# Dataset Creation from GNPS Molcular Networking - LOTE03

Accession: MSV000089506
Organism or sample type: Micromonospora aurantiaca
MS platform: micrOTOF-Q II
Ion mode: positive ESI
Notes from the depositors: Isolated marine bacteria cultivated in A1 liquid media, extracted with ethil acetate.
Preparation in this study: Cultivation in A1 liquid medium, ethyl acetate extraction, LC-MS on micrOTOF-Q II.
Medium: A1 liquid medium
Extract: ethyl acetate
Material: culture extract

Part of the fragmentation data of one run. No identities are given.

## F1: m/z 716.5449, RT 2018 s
117.0891, 17; 273.1805, 9; 283.3050, 8; 291.2272, 11; 291.7391, 11; 292.2177, 9; 320.2299, 7; 328.1610, 8; 329.7443, 7; 330.2281, 7; 332.2472, 8; 341.3457, 14; 353.8040, 7; 359.2076, 8; 407.3065, 18; 467.3647, 8; 504.3338, 8; 523.3672, 8; 525.5214, 7; 713.5621, 8; 714.5831, 100; 716.5539, 14

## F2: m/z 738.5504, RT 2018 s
283.2821, 79; 284.7184, 100; 285.2216, 62; 291.2281, 56; 297.2848, 24; 311.3236, 40; 313.8427, 24; 314.7422, 28; 322.7429, 44; 342.7593, 33; 350.2678, 38; 367.2735, 35; 381.2526, 23; 407.3590, 35; 408.2965, 32; 447.3084, 25; 465.3379, 45; 493.3830, 23; 513.4126, 27; 514.3555, 27; 526.4179, 29; 621.4147, 28

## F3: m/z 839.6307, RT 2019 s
133.0989, 30; 139.1251, 33; 291.2147, 46; 293.2113, 49; 302.2087, 31; 309.3279, 40; 311.3291, 40; 349.2589, 100; 365.7664, 33; 369.3665, 81; 378.8846, 34; 407.2915, 33; 416.8397, 31; 427.4503, 38; 465.3628, 34; 482.3687, 30; 485.3164, 38; 500.3967, 38; 532.4161, 31; 599.4296, 30; 679.4350, 44; 780.5369, 33

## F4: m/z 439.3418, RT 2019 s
99.0243, 13; 107.0912, 8; 109.0992, 11; 264.1506, 10; 267.0278, 6; 267.1640, 10; 277.1159, 9; 291.2155, 6; 295.2180, 5; 313.2621, 10; 326.3242, 7; 338.2771, 8; 366.2151, 7; 384.2665, 8; 384.3770, 10; 396.3054, 6; 408.2903, 17; 421.3594, 9; 422.3489, 10; 436.8574, 6; 437.0684, 8; 437.3846, 100

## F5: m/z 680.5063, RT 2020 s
101.0615, 100; 255.1660, 13; 277.7206, 14; 301.1100, 13; 301.2684, 25; 322.2403, 17; 337.1963, 14; 344.3086, 13; 345.2906, 14; 350.2830, 12; 397.2268, 14; 422.3093, 13; 475.4565, 14; 508.3886, 12; 517.3521, 13; 543.4268, 13; 574.4066, 35; 621.4095, 15; 631.6652, 16; 664.5628, 17; 667.5211, 22; 678.4592, 28

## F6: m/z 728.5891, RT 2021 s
87.0398, 4; 130.0845, 3; 267.1495, 4; 285.2626, 7; 287.2589, 7; 311.3235, 4; 329.2921, 10; 345.2925, 4; 367.2530, 4; 385.1142, 4; 437.3179, 4; 461.4019, 3; 519.4421, 6; 523.3661, 4; 537.4193, 7; 577.4666, 5; 654.5076, 4; 709.5291, 4; 711.5661, 10; 712.5740, 9; 726.5888, 9; 728.5826, 100

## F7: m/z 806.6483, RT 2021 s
271.2232, 14; 283.2905, 38; 291.2224, 21; 300.2364, 12; 311.3406, 24; 324.7889, 13; 327.2894, 17; 341.3352, 100; 342.3425, 35; 369.3769, 17; 379.8123, 14; 383.3898, 15; 399.3716, 35; 417.3823, 18; 418.3958, 12; 424.3351, 14; 428.2875, 16; 444.8229, 13; 465.3403, 14; 487.3178, 14; 488.3444, 12; 537.4538, 13

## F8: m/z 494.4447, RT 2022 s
95.0756, 12; 132.1054, 12; 268.1848, 11; 272.2354, 11; 283.1818, 36; 285.2466, 11; 286.2775, 13; 298.2657, 14; 311.2681, 12; 343.3153, 49; 350.3582, 11; 354.1314, 15; 366.2915, 12; 375.2876, 14; 392.3232, 19; 396.3633, 11; 402.3687, 11; 435.3669, 13; 443.3880, 12; 448.3541, 21; 491.4264, 22; 492.4299, 100

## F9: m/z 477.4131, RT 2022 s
108.0763, 12; 112.0378, 14; 117.0548, 12; 268.1954, 13; 278.1864, 11; 280.2108, 9; 296.2407, 15; 311.2953, 70; 343.2316, 12; 375.3282, 15; 378.3217, 11; 390.1722, 12; 407.2810, 9; 408.3882, 13; 434.2655, 12; 434.3764, 13; 435.3757, 14; 439.2013, 15; 439.3701, 11; 443.3244, 10; 474.5146, 15; 475.3969, 100

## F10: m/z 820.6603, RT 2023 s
117.0916, 43; 311.3336, 80; 313.2957, 15; 331.2449, 20; 341.3309, 23; 344.2524, 24; 348.1915, 15; 359.3667, 17; 369.3766, 100; 370.3782, 66; 387.3878, 27; 407.2977, 22; 427.4174, 47; 428.3816, 16; 497.3535, 20; 537.4922, 18; 543.4753, 26; 570.4611, 16; 598.6565, 17; 606.4135, 17; 617.6872, 15; 659.9796, 19

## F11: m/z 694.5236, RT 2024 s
107.0863, 49; 109.1025, 87; 117.0939, 73; 271.2039, 75; 283.2759, 55; 284.2864, 44; 309.2759, 51; 311.3134, 56; 325.2626, 40; 335.1918, 40; 349.2981, 75; 369.3651, 80; 399.4032, 56; 400.1615, 47; 465.3609, 43; 487.3231, 40; 497.4247, 48; 545.3735, 61; 581.6431, 48; 663.4586, 42; 691.5244, 85; 692.5505, 100

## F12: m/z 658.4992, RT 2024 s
101.0591, 36; 109.0987, 18; 278.7175, 16; 280.7422, 16; 309.2002, 16; 321.7362, 14; 335.2014, 17; 357.3317, 23; 406.3443, 14; 411.3751, 15; 417.2338, 15; 457.3562, 14; 459.2794, 59; 472.3133, 22; 509.4126, 15; 639.4779, 16; 641.5088, 42; 642.4930, 21; 644.5118, 19; 656.4261, 26; 656.5791, 67; 658.4908, 100

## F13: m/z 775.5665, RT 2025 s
101.0643, 32; 102.1258, 36; 273.1750, 53; 283.2983, 56; 291.2303, 46; 293.2229, 50; 295.1873, 100; 295.7040, 41; 299.7277, 35; 300.2108, 32; 309.2421, 44; 336.7640, 77; 337.7538, 40; 341.3429, 93; 393.3339, 36; 399.3731, 87; 400.3799, 38; 445.1160, 38; 648.4107, 57; 649.3905, 39; 653.3681, 44; 656.5118, 41

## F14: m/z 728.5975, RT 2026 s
285.2747, 26; 286.2920, 5; 291.2061, 4; 316.7310, 4; 325.2190, 4; 329.3154, 6; 349.2705, 5; 417.3559, 4; 421.3770, 3; 428.3276, 3; 431.2779, 4; 479.3923, 12; 481.3765, 4; 519.4407, 14; 537.4333, 4; 546.1774, 4; 695.6493, 4; 709.5612, 5; 711.5652, 17; 712.5623, 9; 726.4952, 4; 728.5977, 100

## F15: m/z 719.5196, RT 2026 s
117.0924, 61; 255.1914, 36; 287.2403, 42; 291.2107, 92; 292.2072, 37; 302.2267, 42; 341.3407, 100; 346.7156, 39; 349.2709, 100; 350.2549, 35; 407.2938, 58; 457.4297, 44; 472.3510, 37; 505.3467, 36; 523.3626, 42; 540.4152, 39; 573.5295, 36; 622.4184, 37; 661.4869, 37; 689.5806, 42; 700.5279, 47; 717.5306, 60

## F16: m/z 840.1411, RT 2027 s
101.0521, 23; 273.1782, 29; 291.2429, 38; 306.7307, 27; 311.3200, 100; 320.2512, 27; 331.2528, 27; 341.3329, 37; 349.2639, 41; 357.7817, 26; 367.8312, 28; 369.3628, 58; 389.2591, 30; 407.3013, 23; 415.8000, 27; 417.3109, 43; 427.4109, 46; 447.3094, 44; 563.3917, 33; 656.4799, 28; 677.5521, 26; 813.5713, 27

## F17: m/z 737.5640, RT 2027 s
115.0744, 56; 263.1871, 70; 284.7241, 47; 287.1989, 93; 291.2191, 58; 297.2700, 93; 309.2621, 63; 311.3354, 77; 313.7470, 53; 316.3217, 45; 319.9419, 46; 345.2654, 43; 369.3867, 67; 407.3139, 68; 409.3253, 45; 410.2909, 41; 428.2975, 68; 433.2152, 43; 456.3279, 71; 514.3535, 57; 723.5972, 41; 735.5380, 100

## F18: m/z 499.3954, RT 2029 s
132.0871, 1; 133.1000, 1; 155.0609, 1; 292.2229, 1; 297.2326, 1; 302.1606, 1; 304.2062, 1; 327.2864, 1; 357.2256, 1; 384.3298, 1; 400.2652, 1; 406.3635, 1; 455.3846, 1; 461.3850, 1; 463.3673, 1; 480.3954, 1; 485.3292, 1; 485.4822, 1; 496.4793, 1; 496.7645, 1; 497.4476, 4; 499.3968, 100

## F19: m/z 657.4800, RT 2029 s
101.0574, 96; 117.0996, 23; 122.1048, 24; 264.2018, 24; 283.2700, 25; 293.2107, 24; 307.2239, 27; 343.7627, 37; 349.2556, 21; 353.2112, 33; 391.2916, 23; 392.3027, 25; 415.2690, 33; 449.4779, 25; 459.2720, 65; 466.3807, 32; 498.2625, 22; 530.3290, 27; 639.5190, 31; 641.5028, 100; 654.5967, 23; 655.5574, 44

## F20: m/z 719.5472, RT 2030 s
117.0932, 100; 279.1967, 79; 291.2167, 54; 292.7236, 57; 294.7098, 50; 299.7399, 51; 309.2979, 54; 315.2328, 47; 328.2862, 46; 342.3446, 66; 406.3133, 45; 407.2929, 86; 425.3303, 47; 429.2788, 63; 460.2892, 46; 482.3692, 46; 487.3218, 80; 506.3369, 52; 657.5296, 53; 679.4546, 57; 716.6213, 50; 717.5877, 77

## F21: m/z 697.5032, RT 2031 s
273.1689, 28; 291.2098, 100; 299.7156, 31; 301.2197, 28; 310.2460, 47; 311.3062, 71; 349.2659, 39; 350.7722, 26; 360.9971, 32; 399.1428, 32; 407.3276, 27; 408.3023, 41; 429.2804, 57; 446.2702, 33; 455.2088, 32; 465.3514, 34; 487.3129, 36; 540.4216, 34; 559.4142, 27; 678.4964, 34; 683.5071, 27; 695.5899, 51

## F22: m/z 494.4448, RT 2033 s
97.0971, 11; 131.1104, 13; 283.1910, 18; 285.2800, 37; 286.2769, 19; 296.2480, 13; 299.2961, 16; 321.2320, 14; 337.1967, 11; 340.2103, 12; 343.3244, 66; 344.3274, 18; 353.3145, 10; 355.2248, 10; 396.3710, 11; 401.3669, 19; 419.3813, 10; 447.3599, 12; 452.4919, 12; 477.4499, 13; 478.4553, 12; 492.4521, 100

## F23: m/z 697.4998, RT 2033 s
117.0950, 59; 274.2707, 29; 283.2815, 37; 291.2094, 100; 309.2719, 41; 311.3070, 48; 312.2984, 46; 320.7608, 26; 349.2546, 71; 350.2690, 31; 372.2673, 28; 372.7674, 30; 407.2932, 55; 408.2993, 48; 447.3038, 28; 523.3881, 46; 541.3746, 32; 581.4256, 30; 639.4689, 31; 679.4521, 34; 680.5796, 28; 695.5729, 29

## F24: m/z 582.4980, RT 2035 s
102.1136, 3; 116.0414, 3; 199.1982, 3; 283.2610, 4; 301.2732, 71; 302.2869, 6; 319.2857, 3; 359.3165, 20; 360.3206, 6; 371.2383, 13; 372.2513, 5; 385.2679, 3; 398.3310, 3; 417.3546, 7; 435.3452, 3; 441.3329, 3; 562.4819, 3; 564.7010, 3; 579.5822, 6; 580.4016, 3; 580.5594, 10; 582.4990, 100

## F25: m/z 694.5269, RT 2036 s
115.0748, 54; 117.0877, 52; 291.2181, 95; 298.7447, 35; 302.1868, 33; 310.2850, 29; 349.2594, 81; 367.2623, 35; 389.2475, 33; 407.3023, 100; 408.3134, 48; 409.3065, 44; 465.3185, 56; 483.3516, 27; 523.4106, 30; 545.3821, 34; 566.4482, 29; 581.4235, 41; 598.4451, 40; 677.5535, 36; 678.4437, 30; 691.5438, 38

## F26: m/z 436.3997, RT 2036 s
91.0649, 14; 93.0966, 12; 103.0686, 19; 107.0774, 23; 109.0905, 18; 211.0079, 10; 271.2818, 20; 288.2715, 10; 294.1274, 18; 310.2161, 13; 329.3084, 67; 333.1738, 13; 374.2366, 13; 376.2982, 11; 381.1619, 12; 382.2592, 12; 407.2834, 11; 409.1812, 11; 419.3661, 23; 420.4128, 17; 421.8383, 10; 434.3566, 100

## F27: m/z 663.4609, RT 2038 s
101.0578, 19; 278.1181, 11; 288.2603, 13; 298.7414, 12; 309.2260, 11; 309.7211, 13; 313.2928, 11; 327.0952, 16; 339.3235, 12; 341.2741, 11; 383.1484, 43; 436.2346, 12; 439.2180, 39; 495.2738, 14; 496.2747, 11; 527.3551, 14; 551.3724, 39; 607.4043, 59; 608.3894, 26; 661.4489, 18; 661.6681, 12; 663.4680, 100

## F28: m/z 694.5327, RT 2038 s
115.0804, 24; 117.0885, 57; 271.1873, 25; 273.1831, 32; 291.2140, 100; 292.2098, 18; 313.2119, 18; 349.2582, 61; 350.2540, 18; 407.3113, 59; 408.3003, 55; 465.3452, 73; 482.3785, 19; 487.3424, 18; 523.3952, 21; 524.3787, 18; 563.3726, 18; 623.3516, 22; 639.4373, 26; 679.4771, 18; 691.5208, 18; 692.5045, 19

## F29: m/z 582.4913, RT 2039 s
265.2469, 5; 283.2698, 5; 284.2742, 5; 301.2759, 52; 302.2760, 14; 317.3763, 5; 326.3043, 5; 329.3070, 4; 359.3275, 8; 360.3183, 4; 371.2246, 9; 371.3485, 4; 383.3632, 7; 417.4435, 4; 418.3853, 4; 427.3460, 7; 435.4362, 4; 564.3944, 4; 565.4002, 6; 579.5776, 4; 580.5942, 21; 582.4958, 100

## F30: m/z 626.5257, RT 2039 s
114.0930, 2; 269.3005, 2; 283.1729, 3; 283.2570, 2; 285.2872, 14; 323.2169, 4; 325.2305, 2; 327.1973, 2; 329.3051, 8; 331.3185, 2; 345.2327, 2; 347.3347, 2; 372.3454, 2; 373.3085, 2; 378.2855, 2; 383.1631, 4; 415.2413, 5; 479.3798, 3; 569.4025, 2; 618.2482, 2; 624.5778, 8; 626.5258, 100
